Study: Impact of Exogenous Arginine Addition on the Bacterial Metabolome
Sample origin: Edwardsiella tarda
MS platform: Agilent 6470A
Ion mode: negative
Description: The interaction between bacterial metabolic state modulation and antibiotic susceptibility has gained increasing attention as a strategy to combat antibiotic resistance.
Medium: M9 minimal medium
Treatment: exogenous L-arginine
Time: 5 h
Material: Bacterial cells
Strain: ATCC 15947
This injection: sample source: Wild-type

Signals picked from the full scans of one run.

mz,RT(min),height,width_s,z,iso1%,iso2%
117.9236,9.24,7.2e5,16,-,-,-
253.2956,9.24,7.2e5,4,-,-,-
110.6288,9.24,7.2e5,4,-,-,-
115.8964,9.24,7.1e5,18,-,-,-
381.2462,9.24,6.6e5,2,-,-,-
155.0338,9.24,4.6e5,10,-,-,-
529.3017,9.25,3.3e6,5,1,30,-
1351.8090,9.25,1.9e6,5,1,86,-
112.9702,9.25,5.9e5,10,-,-,-
221.6310,9.25,5.0e5,2,-,-,-
130.9150,9.25,7.7e5,9,-,-,-
562.2061,9.26,2.3e6,5,-,-,-
105.3126,9.26,1.7e6,11,-,-,-
929.0372,9.26,9.4e5,3,-,-,-
166.0263,9.26,5.1e5,4,-,-,-
232.3910,9.27,2.3e6,5,-,-,-
464.9317,9.27,2.2e6,3,-,-,-
224.8072,9.27,2.0e6,4,-,-,-
110.4942,9.27,2.0e6,4,-,-,-
889.5325,9.27,1.6e6,6,-,-,-
930.0601,9.27,1.0e6,3,-,-,-
103.5087,9.27,9.4e5,4,-,-,-
141.0509,9.27,6.0e5,3,-,-,-
232.6483,9.27,5.8e5,4,-,-,-
103.3970,9.27,3.5e6,4,-,-,-
538.3162,9.27,3.4e6,6,-,-,-
116.5706,9.27,2.0e6,6,-,-,-
224.8035,9.27,1.6e6,6,-,-,-
1417.8321,9.27,1.3e6,4,-,-,-
403.2232,9.27,6.7e5,7,-,-,-
463.6158,9.28,2.5e6,2,-,-,-
560.3087,9.28,2.1e6,3,-,-,-
214.0477,9.28,2.0e6,7,-,-,-
461.3178,9.29,3.7e6,5,-,-,-
462.2902,9.29,3.7e6,3,-,-,-
612.3283,9.29,2.7e6,4,1,46,-
468.3021,9.29,2.6e6,3,-,-,-
506.2857,9.29,2.0e6,5,-,-,-
232.6423,9.29,9.2e5,5,-,-,-
116.5733,9.29,6.6e5,5,-,-,-
550.3144,9.29,1.8e6,8,-,-,-
136.8904,9.29,8.9e5,6,-,-,-
295.1745,9.29,7.8e5,11,-,-,-
952.5489,9.30,2.9e6,8,1,46,-
134.8933,9.30,2.2e6,7,-,-,-
539.3170,9.30,1.2e6,3,-,-,-
1416.8350,9.30,1.2e6,5,-,-,-
736.2275,9.30,1.1e6,10,-,-,-
476.2771,9.31,1.2e6,6,-,-,-
116.0484,9.31,7.9e5,5,-,-,-
130.9700,9.31,6.3e5,3,-,-,-
522.2349,9.32,1.4e6,10,-,-,-
578.2196,9.32,9.9e5,5,-,-,-
494.2875,9.32,9.2e5,5,-,-,-
421.0836,9.32,3.1e6,2,-,-,-
520.3034,9.32,2.2e6,4,-,-,-
549.2540,9.32,1.5e6,3,-,-,-
534.3180,9.32,1.5e6,4,-,-,-
578.3101,9.32,1.3e6,9,-,-,-
649.2761,9.32,1.3e6,25,-,-,-
464.1187,9.32,1.2e6,3,-,-,-
909.5072,9.32,1.0e6,2,-,-,-
422.2652,9.32,1.0e6,3,-,-,-
422.4026,9.32,9.6e5,2,-,-,-
130.9276,9.32,9.0e5,6,-,-,-
228.2043,9.32,6.0e5,9,-,-,-
253.2930,9.32,4.9e5,4,-,-,-
668.2401,9.33,3.1e6,4,1,22,-
115.9426,9.33,7.1e5,5,-,-,-
130.9706,9.33,6.8e5,4,-,-,-
393.2034,9.33,4.5e5,13,-,-,-
462.2623,9.34,7.6e5,7,-,-,-
564.3296,9.35,2.0e6,4,-,-,-
629.3570,9.35,1.3e6,4,-,-,-
939.5470,9.35,1.1e6,4,1,48,-
433.2353,9.36,9.8e5,5,-,-,-
119.5760,9.36,6.5e5,6,-,-,-
113.0721,9.37,3.5e6,4,-,-,-
647.2162,9.37,2.0e6,9,1,36,-
119.5732,9.37,1.5e6,6,-,-,-
537.2550,9.37,6.7e5,4,-,-,-
113.3229,9.37,5.9e5,4,-,-,-
475.1781,9.37,5.6e5,3,-,-,-
588.2534,9.38,3.4e6,5,1,29,-
552.2027,9.38,2.8e6,4,1,50,-
465.2303,9.38,2.5e6,4,1,27,-
449.4107,9.38,2.4e6,3,-,-,-
455.1743,9.38,2.2e6,3,-,-,-
656.2408,9.38,1.8e6,5,1,36,-
113.3203,9.38,1.7e6,5,-,-,-
475.2906,9.38,1.3e6,5,1,30,-
455.1561,9.38,9.2e5,3,-,-,-
724.2282,9.38,9.0e5,3,-,-,-
927.5482,9.38,8.8e5,3,1,49,-
614.2691,9.38,7.5e5,4,-,-,-
115.8965,9.38,7.5e5,11,-,-,-
480.2722,9.38,6.6e5,4,-,-,-
100.9246,9.38,6.1e5,9,-,-,-
423.8388,9.39,1.2e6,3,-,-,-
418.6581,9.39,1.2e6,3,-,-,-
510.2367,9.39,6.6e5,4,-,-,-
874.5232,9.40,3.4e6,6,1,49,14
452.4651,9.40,1.6e6,5,1,32,-
381.2038,9.40,7.4e5,36,-,-,-
896.5056,9.40,6.1e5,5,1,54,-
105.3118,9.41,3.3e6,2,-,-,-
469.2551,9.41,2.1e6,5,1,23,-
467.2979,9.41,9.0e5,4,-,-,-
579.3078,9.41,8.1e5,7,-,-,-
619.3003,9.42,3.2e6,9,1,35,-
640.3465,9.42,1.4e6,7,1,41,-
463.2078,9.42,1.3e6,14,-,-,-
505.2793,9.42,6.9e5,16,-,-,-
508.3028,9.42,4.7e5,7,-,-,-
506.2885,9.43,1.6e6,4,1,30,-
540.3292,9.43,9.0e5,4,-,-,-
464.4724,9.43,8.8e5,8,-,-,-
374.2902,9.43,8.2e5,4,-,-,-
516.9170,9.43,5.1e5,19,-,-,-
451.2660,9.44,1.3e6,22,-,-,-
422.4072,9.44,1.3e6,7,-,-,-
465.2626,9.44,8.7e5,3,-,-,-
564.2934,9.44,5.8e5,12,-,-,-
559.2163,9.44,5.7e5,8,-,-,-
425.2473,9.44,1.4e6,11,-,-,-
422.2821,9.44,1.3e6,8,-,-,-
592.2893,9.44,5.2e5,7,-,-,-
626.2017,9.45,1.3e6,9,-,-,-
573.1748,9.45,7.3e5,8,-,-,-
575.1687,9.45,5.9e5,7,-,-,-
105.5597,9.46,3.6e6,8,-,-,-
660.4693,9.46,1.3e6,21,-,-,-
122.3057,9.46,7.2e5,8,-,-,-
130.9718,9.46,6.0e5,9,-,-,-
105.8100,9.46,5.3e5,8,-,-,-
422.2727,9.46,2.6e6,8,-,-,-
521.1616,9.46,1.8e6,7,-,-,-
674.4849,9.46,1.4e6,24,-,-,-
105.5619,9.46,1.3e6,8,-,-,-
479.1956,9.46,1.1e6,7,1,28,-
613.3617,9.46,6.8e5,4,-,-,-
253.2935,9.46,5.0e5,6,-,-,-
829.1634,9.46,4.9e5,7,-,-,-
571.3509,9.46,4.6e5,2,-,-,-
167.0103,9.47,2.1e6,8,-,-,-
551.1942,9.47,8.1e5,7,-,-,-
619.1820,9.47,7.3e5,8,-,-,-
253.2326,9.47,5.0e5,8,-,-,-
958.7694,9.47,4.7e5,11,-,-,-
865.4634,9.48,2.1e6,6,1,46,-
253.2237,9.48,1.2e6,4,-,-,-
506.2143,9.48,1.0e6,7,-,-,-
255.2233,9.48,9.1e5,9,-,-,-
933.4497,9.48,5.7e5,5,-,-,-
558.2808,9.48,4.7e5,5,-,-,-
693.1867,9.48,1.5e6,9,-,-,-
420.6700,9.48,1.0e6,6,-,-,-
115.9434,9.48,6.4e5,8,-,-,-
113.0074,9.48,5.9e5,8,-,-,-
464.1005,9.48,5.5e5,10,-,-,-
422.0871,9.49,1.3e6,4,-,-,-
419.6564,9.49,8.4e5,8,-,-,-
957.7655,9.49,6.7e5,9,-,-,-
582.3045,9.50,1.3e6,6,-,-,-
761.1739,9.50,7.8e5,8,-,-,-
112.9621,9.50,6.8e5,12,-,-,-
421.1747,9.50,1.7e6,7,-,-,-
518.9140,9.50,6.4e5,18,-,-,-
585.3029,9.50,5.6e5,5,-,-,-
423.8385,9.51,2.1e6,3,1,41,-
493.2556,9.51,8.3e5,10,-,-,-
490.2921,9.52,5.0e5,7,-,-,-
540.3094,9.53,2.1e6,6,1,31,-
418.6576,9.53,1.9e6,5,-,-,-
584.2985,9.53,1.7e6,6,-,-,-
636.3154,9.53,8.1e5,11,-,-,-
669.3380,9.53,4.7e5,6,-,-,-
271.2275,9.54,7.3e5,6,-,-,-
115.9420,9.54,6.5e5,5,-,-,-
129.9745,9.55,2.4e6,68,-,-,-
295.1885,9.55,2.1e6,4,1,17,-
453.2001,9.55,7.5e5,13,-,-,-
552.8760,9.55,4.9e5,33,-,-,-
544.2678,9.55,4.8e5,8,-,-,-
475.1750,9.56,5.6e5,5,-,-,-
481.4440,9.56,5.2e5,5,-,-,-
498.5919,9.56,5.1e5,5,-,-,-
621.3306,9.56,5.1e5,4,1,44,-
900.5387,9.57,1.8e6,5,1,56,17
507.2714,9.57,7.2e5,16,-,-,-
130.9717,9.57,5.0e5,11,-,-,-
119.5735,9.58,3.3e6,5,-,-,-
614.2689,9.58,2.3e6,5,1,28,-
682.2564,9.58,1.5e6,5,1,29,-
119.5762,9.58,1.5e6,4,-,-,-
119.8241,9.58,7.8e5,5,-,-,-
536.2519,9.58,4.7e5,4,-,-,-
974.5754,9.58,4.7e5,3,-,-,-
390.2129,9.58,4.6e5,11,-,-,-
479.3162,9.59,1.9e6,4,-,-,-
